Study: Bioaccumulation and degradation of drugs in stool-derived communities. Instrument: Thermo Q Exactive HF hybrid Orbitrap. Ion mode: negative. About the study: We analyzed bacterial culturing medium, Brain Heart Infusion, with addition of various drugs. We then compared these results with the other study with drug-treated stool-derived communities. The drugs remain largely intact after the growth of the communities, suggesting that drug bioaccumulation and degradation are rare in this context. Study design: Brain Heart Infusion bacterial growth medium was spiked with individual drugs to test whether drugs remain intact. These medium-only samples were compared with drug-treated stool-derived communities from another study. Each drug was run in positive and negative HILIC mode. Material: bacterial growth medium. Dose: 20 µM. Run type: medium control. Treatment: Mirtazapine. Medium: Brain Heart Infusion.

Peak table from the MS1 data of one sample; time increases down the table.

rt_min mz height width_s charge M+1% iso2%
2.87 168.043 2.1e5 3 - - -
2.87 311.038 2.0e5 2 - - -
2.87 592.210 2.0e5 2 - - -
2.87 532.188 1.6e5 2 - - -
2.87 618.236 1.6e5 2 - - -
2.87 422.178 1.4e5 2 - - -
2.88 433.194 9.2e5 2 - - -
2.88 228.064 7.9e5 3 - - -
2.88 354.178 7.7e5 3 - - -
2.88 558.216 7.6e5 2 - - -
2.88 419.179 5.3e5 3 - - -
2.88 250.093 4.7e5 4 - - -
2.88 373.192 3.9e5 3 - - -
2.88 414.200 3.8e5 3 - - -
2.88 167.997 3.0e5 2 - - -
2.88 173.926 3.0e5 4 - - -
2.88 373.221 2.3e5 3 - - -
2.88 358.173 2.3e5 2 - - -
2.88 663.285 1.7e5 1 - - -
2.88 304.145 1.6e5 2 - - -
2.88 320.146 1.6e5 2 - - -
2.88 395.131 1.5e5 2 - - -
2.88 412.257 1.5e5 3 - - -
2.88 187.108 1.3e5 12 - - -
2.89 323.029 8.1e5 2 - - -
2.89 304.115 6.5e5 2 - - -
2.89 276.139 3.3e5 2 - - -
2.89 587.269 3.2e5 4 - - -
2.89 543.691 2.6e5 4 - - -
2.89 447.174 2.5e5 2 - - -
2.89 375.152 1.8e5 3 - - -
2.89 473.091 4.7e5 2 - - -
2.89 178.072 4.6e5 2 - - -
2.89 460.206 3.9e5 4 - - -
2.89 544.226 3.7e5 5 - - -
2.89 343.162 3.3e5 2 - - -
2.89 329.147 3.1e5 3 - - -
2.89 547.289 2.5e5 2 - - -
2.89 348.141 2.0e5 2 - - -
2.89 420.236 1.8e5 3 - - -
2.89 191.000 1.6e5 3 - - -
2.89 487.216 1.5e5 5 - - -
2.90 161.056 1.0e6 2 - - -
2.90 115.003 1.0e6 2 - - -
2.90 246.109 7.9e5 2 - - -
2.90 253.131 6.7e5 2 - - -
2.90 303.060 4.7e5 2 - - -
2.90 677.339 3.9e5 2 - - -
2.90 133.027 3.8e5 2 - - -
2.90 236.023 3.0e5 2 - - -
2.90 405.071 3.0e5 3 - - -
2.90 329.195 2.3e5 3 - - -
2.90 273.121 1.4e5 2 - - -
2.90 453.211 1.4e5 2 - - -
2.91 114.019 5.1e5 2 - - -
2.91 185.056 4.3e5 2 - - -
2.91 415.124 3.3e5 2 - - -
2.91 198.991 3.3e5 2 - - -
2.91 371.157 2.8e5 2 - - -
2.91 543.243 2.2e5 2 - - -
2.91 457.135 2.1e5 2 - - -
2.91 400.232 1.7e5 3 - - -
2.91 483.294 1.0e6 3 1 22 -
2.91 189.051 4.4e5 2 - - -
2.91 308.162 3.9e5 3 - - -
2.91 257.114 3.9e5 2 - - -
2.91 178.884 2.5e5 2 - - -
2.91 197.895 2.5e5 2 - - -
2.91 355.103 2.0e5 2 - - -
2.91 310.152 1.7e5 4 - - -
2.91 412.883 1.6e5 2 - - -
2.91 99.008 1.3e5 6 - - -
2.92 322.045 1.2e6 3 1 15 -
2.92 342.144 7.2e5 2 - - -
2.92 202.083 6.5e5 3 - - -
2.92 303.131 6.4e5 3 - - -
2.92 158.925 5.2e5 2 - - -
2.92 294.928 5.2e5 2 - - -
2.92 257.126 5.1e5 4 - - -
2.92 443.632 4.7e5 3 - - -
2.92 420.022 4.5e5 2 - - -
2.92 210.962 3.9e5 3 - - -
2.92 401.108 3.5e5 2 - - -
2.92 264.147 3.3e5 2 - - -
2.92 559.238 3.3e5 5 - - -
2.92 178.940 3.2e5 2 - - -
2.92 376.136 2.8e5 3 - - -
2.92 272.089 2.7e5 2 - - -
2.92 443.192 2.6e5 3 - - -
2.92 358.066 1.7e5 2 - - -
2.92 73.230 1.6e5 2 - - -
2.92 152.002 1.6e5 3 - - -
2.92 314.906 1.5e5 2 - - -
2.92 364.066 1.5e5 3 - - -
2.92 238.003 1.4e5 2 - - -
2.93 301.188 3.6e5 4 - - -
2.93 164.957 3.5e5 3 - - -
2.93 112.936 3.1e5 2 - - -
2.93 331.055 2.5e5 3 - - -
2.93 216.928 2.2e5 2 - - -
2.93 277.033 2.1e5 3 - - -
2.93 262.105 2.1e5 4 - - -
2.93 204.015 2.0e5 2 - - -
2.93 96.701 1.7e5 2 - - -
2.93 467.035 7.2e5 1 - - -
2.93 460.028 5.0e5 2 - - -
2.93 330.071 2.1e5 3 - - -
2.93 372.082 2.0e5 2 - - -
2.93 412.113 1.9e5 4 - - -
2.93 88.987 1.8e5 4 - - -
2.94 369.058 8.7e5 2 - - -
2.94 300.049 5.2e5 2 - - -
2.94 433.158 4.5e5 3 - - -
2.94 383.059 2.8e5 1 - - -
2.94 85.029 2.7e5 3 - - -
2.94 297.083 2.5e5 3 - - -
2.94 270.157 2.4e5 2 - - -
2.94 432.103 2.2e5 2 - - -
2.94 248.078 1.7e5 6 - - -
2.95 274.105 1.1e6 3 1 14 -
2.95 89.024 8.9e5 9 - - -
2.95 673.270 6.0e5 3 1 30 -
2.95 444.247 5.7e5 2 - - -
2.95 268.055 4.6e5 2 - - -
2.95 543.170 4.6e5 2 - - -
2.95 328.174 4.5e5 2 - - -
2.95 404.131 3.2e5 2 - - -
2.95 165.040 2.9e5 4 - - -
2.95 379.136 2.8e5 2 - - -
2.95 251.115 2.2e5 3 - - -
2.95 173.746 1.8e5 2 - - -
2.95 172.465 1.6e5 2 - - -
2.96 309.132 1.5e6 2 - - -
2.96 246.073 1.5e6 2 - - -
2.96 393.222 1.4e6 2 - - -
2.96 188.067 1.3e6 2 - - -
2.96 174.101 1.3e6 2 - - -
2.96 308.099 1.2e6 2 1 15 -
2.96 259.105 1.1e6 2 - - -
2.96 156.077 9.4e5 2 - - -
2.96 619.306 9.0e5 2 - - -
2.96 345.215 8.2e5 2 - - -
2.96 266.088 8.1e5 3 1 14 -
2.96 180.148 7.6e5 2 - - -
2.96 155.059 7.0e5 2 - - -
2.96 567.334 6.1e5 1 - - -
2.96 420.174 4.1e5 2 - - -
2.96 93.045 3.9e5 2 - - -
2.96 387.152 3.6e5 2 - - -
2.96 293.099 3.3e5 3 - - -
2.96 673.317 2.9e5 2 - - -
2.96 455.263 2.6e5 2 - - -
2.96 430.231 2.5e5 3 - - -
2.96 420.235 2.2e5 2 - - -
2.96 307.115 2.1e5 2 - - -
2.96 375.153 1.8e5 3 - - -
2.96 253.131 1.7e5 2 - - -
2.96 346.137 1.6e5 2 - - -
2.96 368.157 1.5e5 2 - - -
2.96 294.029 1.3e5 3 - - -
2.96 179.056 1.4e6 3 1 8 -
2.96 190.072 1.4e6 4 1 15 35
2.96 242.151 9.9e5 2 1 12 -
2.96 292.115 8.7e5 2 - - -
2.96 290.100 7.0e5 3 - - -
2.96 239.115 6.1e5 2 - - -
2.96 472.205 5.8e5 2 - - -
2.96 195.051 5.4e5 3 - - -
2.96 289.115 4.7e5 2 - - -
2.96 362.121 4.7e5 3 - - -
2.96 376.101 4.4e5 2 - - -
2.96 280.104 4.2e5 3 - - -
2.96 61.987 4.2e5 8 - - -
2.96 367.136 4.0e5 3 - - -
2.96 250.093 3.9e5 3 - - -
2.96 423.163 3.9e5 4 2 53 -
2.96 317.110 3.6e5 4 - - -
2.96 372.226 3.6e5 3 - - -
2.96 505.179 3.3e5 3 - - -
2.96 351.141 3.2e5 2 - - -
2.96 110.072 3.0e5 2 - - -
2.96 391.148 2.7e5 3 - - -
2.96 429.247 2.4e5 2 - - -
2.96 276.084 2.3e5 4 - - -
2.96 220.082 2.2e5 5 - - -
2.96 402.236 2.1e5 3 - - -
2.96 137.035 2.0e5 3 - - -
2.96 416.215 1.7e5 3 - - -
2.96 108.056 1.5e5 3 - - -
2.96 386.241 1.5e5 3 - - -
2.96 155.068 1.3e5 2 - - -
2.97 373.209 1.2e6 3 1 21 -
2.97 243.062 1.1e6 3 1 14 -
2.97 215.067 1.0e6 2 - - -
2.97 211.083 9.8e5 2 - - -
2.97 171.041 8.2e5 2 - - -
2.97 388.148 7.4e5 2 - - -
2.97 287.173 7.4e5 2 - - -
2.97 153.148 6.2e5 2 - - -
2.97 325.162 5.9e5 2 - - -
2.97 115.920 5.8e5 10 - - -
2.97 358.210 4.8e5 2 - - -
2.97 146.095 4.2e5 2 - - -
2.97 162.040 4.0e5 3 - - -
2.97 236.077 3.7e5 4 - - -
2.97 460.242 3.4e5 3 - - -
2.97 331.126 3.2e5 3 - - -
2.97 382.173 3.1e5 3 - - -
2.97 516.279 2.9e5 2 - - -
2.97 296.136 2.6e5 3 - - -
2.97 485.200 2.5e5 2 - - -
2.97 326.147 2.4e5 2 - - -
2.97 340.163 2.4e5 3 - - -
2.97 305.018 2.2e5 2 - - -
2.97 206.067 2.0e5 3 - - -
2.97 248.089 2.0e5 2 - - -
2.97 388.220 1.8e5 2 - - -
2.97 370.210 1.6e5 2 - - -
2.97 432.174 1.6e5 3 - - -
2.97 135.029 1.4e5 3 - - -
2.97 814.794 1.3e5 3 2 107 -
2.97 114.055 1.2e5 5 - - -
2.98 116.928 8.4e5 20 - - -
2.98 337.126 6.7e5 3 - - -
2.98 320.110 5.6e5 3 - - -
2.98 406.220 5.4e5 3 - - -
2.98 100.933 5.3e5 10 - - -
2.98 460.224 5.1e5 2 - - -
2.98 361.137 4.9e5 3 - - -
2.98 497.102 4.6e5 2 - - -
2.98 359.194 4.2e5 3 1 23 -
2.98 245.089 3.9e5 2 - - -
2.98 492.295 3.8e5 2 - - -
2.98 317.183 3.4e5 3 - - -
2.98 395.131 3.0e5 2 - - -
2.98 444.174 2.9e5 2 - - -
2.98 357.104 2.5e5 3 - - -
2.98 403.147 1.9e5 2 - - -
2.98 378.152 1.7e5 2 - - -
2.98 349.137 1.6e5 2 - - -
2.98 479.200 1.4e5 2 - - -
2.98 244.142 1.4e6 3 1 9 -
2.98 283.105 1.4e6 2 - - -
2.98 491.164 1.1e6 3 1 22 -
2.98 294.083 9.1e5 4 - - -
2.98 348.105 7.4e5 3 1 13 -
2.98 365.120 3.9e5 2 - - -
2.98 314.055 1.7e5 2 - - -
2.98 306.094 1.6e5 2 - - -
2.98 314.113 1.6e5 3 - - -
2.98 318.094 1.5e5 3 - - -
2.98 377.132 1.3e5 3 - - -
2.99 282.121 1.0e6 3 1 19 -
2.99 229.047 4.3e5 2 - - -
2.99 519.158 3.4e5 2 - - -
2.99 532.238 3.3e5 2 - - -
2.99 462.185 2.7e5 3 - - -
2.99 242.078 2.5e5 3 - - -
2.99 312.132 1.9e5 2 - - -
2.99 417.104 1.5e5 2 - - -
2.99 520.750 1.5e5 2 2 74 -
2.99 293.049 1.2e5 5 - - -
3.00 245.125 8.8e5 2 - - -
3.00 274.152 6.3e5 2 1 10 -
3.00 345.178 3.9e5 4 - - -
3.00 490.179 2.0e5 2 - - -
3.00 201.051 5.5e5 3 - - -
3.00 317.147 4.2e5 3 - - -
3.00 217.119 3.3e5 6 - - -
3.00 374.132 3.3e5 3 1 20 -
3.00 404.143 3.2e5 3 - - -
3.00 304.526 3.0e5 2 - - -
3.00 386.277 1.7e5 4 - - -
3.00 610.061 1.5e5 2 - - -
3.00 540.172 1.4e5 3 - - -
3.00 422.088 1.3e5 2 - - -
3.00 704.240 1.3e5 2 - - -
3.01 230.126 7.4e5 3 - - -
3.01 302.147 7.1e5 2 1 11 9
3.01 268.105 4.4e5 2 - - -
3.01 224.067 2.6e5 3 - - -
3.01 361.045 2.3e5 2 - - -
3.01 660.809 2.1e5 4 1 47 -
3.01 316.115 2.0e5 4 - - -
3.01 414.284 1.7e5 3 - - -
3.01 538.706 1.3e5 3 - - -
3.02 335.157 7.8e5 3 1 14 -
3.02 269.089 6.2e5 3 1 11 -
3.02 324.529 4.8e5 2 2 22 -
3.02 191.011 4.3e5 5 - - -
3.02 303.167 3.1e5 3 - - -
3.02 161.093 2.7e5 3 - - -
3.02 521.739 2.6e5 3 2 47 -
3.02 652.344 2.2e5 2 1 40 -
3.02 359.169 2.1e5 3 - - -
3.02 228.063 2.0e5 2 - - -
3.02 616.296 1.6e5 4 - - -
3.02 650.067 1.5e5 2 - - -
3.02 340.126 1.3e5 3 - - -
3.03 301.163 5.8e5 3 1 13 -
3.03 260.137 5.0e5 2 - - -
3.03 273.157 4.3e5 3 1 14 -
3.03 203.103 3.9e5 3 - - -
3.03 620.218 1.5e5 2 - - -
3.03 487.211 1.4e5 3 - - -
3.03 513.124 1.4e5 3 - - -
3.03 477.148 1.3e5 3 - - -
3.03 549.217 1.4e6 2 1 21 -
3.03 288.132 4.5e5 2 - - -
3.03 395.241 4.1e5 3 1 19 -
3.03 589.280 2.6e5 3 - - -
3.03 405.127 1.9e5 5 - - -
3.03 191.035 1.6e5 6 - - -
3.03 333.178 1.3e5 3 - - -
3.04 402.200 8.2e5 2 1 16 -
3.04 259.141 8.1e5 3 1 13 -
3.04 333.060 7.5e5 2 1 10 -
3.04 361.173 3.3e5 2 1 17 -
3.04 287.148 2.3e5 3 - - -
3.04 184.001 2.1e5 3 - - -
3.04 319.037 1.9e5 2 - - -
3.04 352.108 1.4e5 3 - - -
3.05 621.201 5.5e5 2 1 27 9
3.05 515.320 4.1e5 2 1 23 -
3.05 564.180 2.0e5 2 1 22 -
3.05 360.189 1.7e5 2 - - -
3.05 304.034 1.3e5 2 - - -
3.06 307.151 1.4e6 4 1 12 3
3.06 549.181 5.0e5 2 1 18 -
3.06 324.037 3.7e5 2 - - -
3.06 388.184 2.8e5 2 - - -
3.06 389.168 2.4e5 3 - - -
3.06 492.159 2.0e5 2 1 24 -
3.06 606.075 1.9e5 2 - - -
3.06 347.157 4.8e5 2 1 12 -
3.06 578.689 4.1e5 4 2 47 -
3.06 344.040 2.9e5 3 2 25 -
3.06 375.152 2.4e5 3 - - -
3.06 338.067 1.5e5 2 - - -
3.06 458.078 1.5e5 2 - - -
3.07 113.936 9.0e5 2 - - -
3.07 291.794 2.1e5 2 - - -
3.07 195.859 1.9e5 2 - - -
3.07 79.956 1.9e5 2 - - -
3.08 210.904 1.2e6 2 - - -
3.08 129.936 1.7e5 5 - - -
3.08 405.118 1.4e5 2 - - -
3.08 196.923 9.0e5 2 - - -
3.08 190.969 5.7e5 6 - - -
3.08 288.987 5.1e5 2 - - -
3.08 97.959 4.2e5 2 - - -
3.08 173.926 4.0e5 7 - - -
3.08 196.885 2.7e5 2 - - -
3.08 196.931 2.5e5 2 - - -
3.08 176.916 1.7e5 2 - - -
3.08 164.934 1.4e5 2 - - -
3.09 158.978 1.3e6 3 1 13 13
3.09 421.076 4.1e5 2 1 13 -
3.09 356.990 2.8e5 2 - - -
3.09 216.909 2.6e5 2 - - -
3.10 259.023 6.1e5 2 - - -
3.10 282.157 5.3e5 4 1 13 -
3.10 458.030 1.6e5 2 - - -
3.10 273.193 4.7e5 3 1 9 -
3.10 350.103 4.6e5 3 1 10 -
3.10 301.199 2.9e5 3 - - -
3.10 618.673 1.7e5 3 2 45 -
3.11 89.024 7.4e5 6 - - -
3.11 457.539 2.2e5 3 - - -
3.12 489.055 1.3e5 3 2 41 -
3.12 477.541 2.3e5 3 2 35 -
3.12 530.295 1.5e5 3 1 26 -
3.13 191.065 3.0e5 3 - - -
3.13 457.047 1.2e5 2 - - -
3.14 190.970 4.4e5 2 - - -
3.15 477.050 2.3e5 2 1 24 -
3.15 497.052 1.6e5 3 2 41 -
3.16 113.006 1.4e5 3 - - -
3.16 111.008 9.7e5 1 - - -
3.17 146.938 1.1e6 4 - - -
3.17 116.071 9.2e5 2 - - -
3.17 68.995 7.9e5 2 - - -
3.18 111.008 9.9e5 5 - - -
3.20 68.995 7.9e5 3 - - -
3.20 116.071 9.1e5 2 - - -
3.20 89.024 8.6e5 3 - - -
3.21 61.987 4.6e5 4 - - -
3.23 293.049 1.4e5 20 - - -
3.24 116.071 9.8e5 3 - - -
3.24 191.065 2.3e5 4 - - -
3.25 187.941 3.5e5 29 - - -
3.25 232.931 1.9e5 27 - - -
3.25 235.926 1.9e5 21 - - -
3.26 146.938 1.3e6 5 - - -
3.27 102.948 2.5e5 30 - - -
3.27 174.956 1.3e6 14 1 4 -
3.27 116.071 8.5e5 1 - - -
3.27 111.008 6.5e5 12 - - -
3.27 188.933 1.4e5 31 - - -
3.27 68.995 9.6e5 4 - - -
